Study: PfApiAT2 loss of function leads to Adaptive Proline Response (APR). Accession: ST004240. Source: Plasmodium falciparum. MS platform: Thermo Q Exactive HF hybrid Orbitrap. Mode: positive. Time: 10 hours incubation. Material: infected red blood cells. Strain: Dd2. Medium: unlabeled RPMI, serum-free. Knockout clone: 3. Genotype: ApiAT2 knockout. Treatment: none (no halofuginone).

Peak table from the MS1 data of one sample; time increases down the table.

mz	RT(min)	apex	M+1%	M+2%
721.142	14.10	2.2e6	-	-
794.048	14.10	6.2e5	-	-
794.679	14.10	4.8e5	-	-
719.046	14.10	4.1e5	-	-
796.472	14.10	4.0e5	-	-
798.524	14.10	3.3e5	-	-
720.713	14.10	3.2e5	-	-
758.847	14.10	2.7e5	-	-
759.597	14.10	2.7e5	-	-
688.728	14.11	9.6e5	-	-
756.496	14.11	8.9e5	-	-
758.448	14.11	5.3e5	-	-
756.398	14.11	5.3e5	-	-
798.314	14.11	5.0e5	-	-
794.314	14.11	4.9e5	59	-
658.435	14.11	4.8e5	-	-
719.091	14.11	4.1e5	-	-
754.397	14.11	3.4e5	109	-
795.996	14.11	3.4e5	-	-
758.148	14.11	2.9e5	141	-
791.210	14.11	2.7e5	-	-
721.333	14.11	2.3e6	-	-
757.098	14.11	1.6e6	19	-
757.549	14.11	1.5e6	-	-
688.591	14.11	1.4e6	-	-
688.636	14.11	1.1e6	-	-
794.264	14.11	5.4e5	-	-
722.523	14.11	4.2e5	-	-
754.596	14.11	3.5e5	-	-
795.944	14.11	3.3e5	-	-
757.499	14.11	1.5e6	-	-
720.521	14.11	5.1e5	-	-
795.472	14.11	4.3e5	-	-
689.409	14.11	3.8e5	-	-
688.682	14.12	7.9e5	-	-
795.158	14.12	2.7e5	-	-
755.298	14.12	2.4e5	-	-
797.472	14.12	9.2e5	-	-
794.843	14.12	5.4e5	54	-
722.190	14.12	5.2e5	-	-
